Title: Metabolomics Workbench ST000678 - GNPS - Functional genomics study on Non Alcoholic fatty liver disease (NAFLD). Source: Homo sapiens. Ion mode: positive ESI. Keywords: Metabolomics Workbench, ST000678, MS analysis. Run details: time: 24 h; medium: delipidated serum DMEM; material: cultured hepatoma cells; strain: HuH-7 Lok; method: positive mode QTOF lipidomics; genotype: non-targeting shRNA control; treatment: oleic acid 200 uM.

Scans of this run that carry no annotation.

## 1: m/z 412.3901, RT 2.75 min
59.0629 320
100.1102 12
102.1270 24
324.3275 43
325.1798 11
376.3233 35
377.3611 24
395.3076 78
395.3596 24
395.3930 107
412.3882 999

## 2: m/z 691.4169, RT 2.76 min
301.1407 316
413.2653 999
691.4149 378

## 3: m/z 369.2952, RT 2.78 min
59.0620 13
88.1120 11
102.0927 7
135.1194 5
164.9544 10
165.1592 9
181.0870 12
197.1297 12
268.1306 20
268.1630 12
285.1710 7
295.1489 7
301.1357 33
301.1544 10
309.2131 87
310.1769 13
310.2119 8
324.3226 115
327.0796 5
351.3316 13
352.1866 11
352.2389 27
352.3350 5
369.2964 999

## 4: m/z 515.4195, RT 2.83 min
59.0619 47
237.1154 50
301.1391 42
321.2083 773
322.2053 28
322.2220 37
351.1595 52
395.2488 250
453.2012 97
455.2068 53
455.2697 999
455.3212 22
456.2704 127
477.2542 23
498.3666 38

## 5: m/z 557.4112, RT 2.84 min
122.0708 210
159.0799 111
160.0825 46
175.0157 39
231.0769 32
279.0951 22
436.3258 189
484.1989 72
540.2581 999
540.3872 22

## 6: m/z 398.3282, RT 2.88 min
79.0542 48
81.0687 43
88.1108 56
93.0710 63
115.0827 26
119.0862 78
120.0856 98
121.0985 92
123.1209 46
135.0252 55
135.1129 80
149.0934 44
151.1093 59
159.1128 30
159.1187 45
173.1370 125
177.1572 48
205.1869 34
205.1985 34
247.2506 28
261.2469 135
263.1221 58
271.2401 488
271.2610 39
289.2509 999
307.2636 63
363.2829 68
363.3098 68
381.2870 221
381.3062 640
398.3256 859

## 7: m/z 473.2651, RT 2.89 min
59.0630 115
59.0849 7
88.0772 9
88.1124 216
102.1319 7
301.1424 26
413.2121 26
413.2356 7
413.2571 34
413.2760 43
438.3522 27
455.3384 14
473.2645 999

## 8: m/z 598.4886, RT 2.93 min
59.0623 75
133.0851 31
159.0844 10
177.1106 16
177.1189 8
265.1570 12
299.2872 6
302.1889 9
303.2935 6
329.1640 9
335.2946 9
371.2410 24
461.2761 16
538.1721 14
538.1947 23
538.2606 6
538.3162 6
539.2335 13
539.2497 18
581.4678 204
598.4903 999

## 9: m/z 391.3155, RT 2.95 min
71.0868 30
113.1324 26
149.0230 999
167.0334 136
261.1490 31
279.1590 92

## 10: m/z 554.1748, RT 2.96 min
133.0857 31
207.0295 88
223.0631 274
225.0435 22
250.9706 40
266.9983 143
281.0511 198
297.0807 66
339.0493 32
341.0202 53
343.3236 29
355.0677 617
371.0988 999
420.1775 95
429.0886 36
519.1412 45
537.1450 68
537.1612 35
537.4337 212
552.4987 36

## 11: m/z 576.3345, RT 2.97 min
119.0853 235
133.0651 86
235.1483 26
261.1128 26
263.1238 86
279.1170 28
280.1643 56
281.1662 29
307.1197 44
397.2000 127
411.1803 75
531.2728 999
576.3305 670

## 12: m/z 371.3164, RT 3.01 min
55.0577 26
59.0630 461
73.0450 98
83.0533 115
88.1103 625
89.1189 43
101.0561 139
101.0646 69
111.0454 206
129.0551 999
147.0683 237
241.1796 554
259.1895 482
266.9940 376
297.1665 40
313.1346 41
354.3361 173
354.3517 127
355.0643 260
355.0846 260

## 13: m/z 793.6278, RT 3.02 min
221.1737 219
222.1830 31
249.1675 23
250.1762 249
266.1715 107
362.3033 102
406.2867 74
406.3262 20
408.3069 999
793.6196 551

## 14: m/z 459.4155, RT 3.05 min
69.0469 70
73.0745 15
74.0986 453
88.1097 16
301.1421 424
399.3324 86
442.3061 36
442.3447 36
459.4201 999

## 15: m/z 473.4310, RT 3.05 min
59.0640 64
88.0779 26
88.1135 855
413.2616 63
414.2761 24
473.4300 999

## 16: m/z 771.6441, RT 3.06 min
81.0727 46
109.1002 18
131.0872 20
149.1285 31
151.1112 52
161.1331 32
163.1491 71
173.1306 129
191.1348 35
191.1474 118
198.1807 114
208.1785 12
209.1508 111
209.1673 18
209.1759 68
211.1628 111
226.1824 51
228.1911 51
228.2044 154
244.1897 544
386.3193 134
402.3117 77
402.3318 51
413.2651 257
652.3410 65
771.6385 999

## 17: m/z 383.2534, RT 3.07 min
59.0604 20
81.0699 31
95.0889 23
107.0845 33
157.1010 22
180.9846 24
245.2166 24
247.2438 23
291.2698 75
301.1429 999
309.2065 50
322.9946 23
323.2231 82
365.2964 21
365.3153 33
365.3423 21
366.3141 37
383.2554 690

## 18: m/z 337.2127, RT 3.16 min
59.0625 999
254.1438 39
279.0939 83
337.2133 761

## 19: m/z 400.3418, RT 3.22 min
67.0579 30
69.0711 27
71.0867 31
79.0534 25
81.0708 83
83.0854 28
88.1126 28
93.0694 29
95.0860 67
107.0882 22
109.1008 51
119.0879 33
121.1013 47
123.1180 40
133.1019 63
135.1182 51
137.1366 41
147.1175 43
151.1483 31
161.1320 68
163.1469 25
175.1469 58
189.1654 35
191.1776 39
193.1963 57
207.2074 41
273.2579 638
291.2685 999
293.2939 40
311.2952 45
347.3090 20
365.3059 695
383.3170 565
400.3373 733

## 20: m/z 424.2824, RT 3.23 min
96.9932 39
222.1249 39
237.1491 543
265.1417 37
266.1515 135
282.1465 24
323.2256 875
341.2380 21
364.2504 43
383.2500 126
424.2819 999

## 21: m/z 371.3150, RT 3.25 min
59.0615 218
71.0829 24
83.0533 63
101.0246 28
101.0604 226
111.0424 125
111.0513 45
121.1033 47
129.0546 712
136.1215 33
147.0650 278
241.1794 99
241.1886 143
255.1092 23
259.1946 439
266.9941 139
268.2560 93
279.2676 24
329.1985 26
329.2383 174
330.2425 999
353.3299 106
354.1329 80
355.2148 80

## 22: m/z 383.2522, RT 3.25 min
301.1398 211
322.1963 20
323.2265 999
341.2286 33
365.3110 38
383.2529 383

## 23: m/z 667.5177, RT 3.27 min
206.0892 33
280.1776 38
281.1584 38
301.1460 83
309.2087 163
323.2249 473
341.2220 32
383.2544 45
413.2854 35
607.2420 183
607.4960 999
650.3361 87
667.5131 970

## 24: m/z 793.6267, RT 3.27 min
136.0411 20
220.1643 30
221.1742 256
249.1706 26
250.1774 214
266.1725 89
362.3026 117
391.2816 33
408.3031 999
793.6239 503

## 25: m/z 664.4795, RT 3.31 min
149.0231 477
163.1448 36
173.1328 20
175.1439 33
184.0733 56
205.0837 438
227.1664 63
228.1980 132
244.1891 168
279.0917 40
279.1588 999
341.2961 26
386.2425 28
386.3245 126
542.0670 25
549.4860 25
605.3148 26
629.5453 27
647.3811 45
664.4771 519

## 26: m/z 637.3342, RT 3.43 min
89.0606 44
133.0851 92
177.1126 114
337.0239 129
341.3380 67
353.1888 111
393.0739 59
393.0919 134
449.1539 51
469.1291 78
502.8145 73
525.1875 346
581.2436 999
628.9528 398

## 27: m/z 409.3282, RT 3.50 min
57.0707 20
71.0871 24
81.0716 30
113.1306 40
136.0422 36
149.0226 927
150.0252 497
167.0321 163
168.0367 73
261.1446 26
262.1499 48
279.1581 64
280.1626 124
299.2719 59
317.2841 67
326.1874 26
349.2428 54
391.2942 42
392.2879 999

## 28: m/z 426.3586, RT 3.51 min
79.0552 21
81.0703 30
95.0894 24
109.1013 21
117.0702 20
121.0999 51
123.1183 46
131.0854 42
135.1163 48
145.1001 42
147.1136 28
149.1351 38
159.1194 26
163.1140 21
173.1314 47
177.1626 20
187.1469 39
189.1575 20
193.1946 23
201.1602 51
205.1919 54
207.2051 23
209.1887 20
217.1925 38
219.2089 69
233.2309 36
289.2520 20
289.2898 43
299.2730 356
317.2856 604
335.2926 23
391.3127 72
391.3317 69
408.3685 63
409.3331 710
426.3622 999

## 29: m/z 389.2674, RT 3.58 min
57.0755 21
69.0726 72
71.0868 28
101.0612 21
111.0451 26
111.0908 28
111.1155 83
113.1313 31
121.0287 33
129.0556 56
129.1260 23
130.0607 25
147.0639 33
148.0634 27
149.0228 999
167.0328 161
259.1415 24
259.1928 27
261.1562 29
277.1357 25
277.1460 42
279.1630 109
372.2312 32
372.3142 319
389.2729 698

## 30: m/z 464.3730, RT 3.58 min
59.0651 9
74.0978 315
88.0744 8
88.1119 180
149.0225 18
165.0869 53
181.0238 20
223.0617 17
267.2722 10
289.1624 10
341.0136 70
381.2292 23
429.0743 27
429.0952 101
429.1169 12
429.3538 30
447.0869 72
447.1182 118
447.2552 19
447.2848 95
447.3098 34
447.3612 12
447.3980 28
464.3689 999
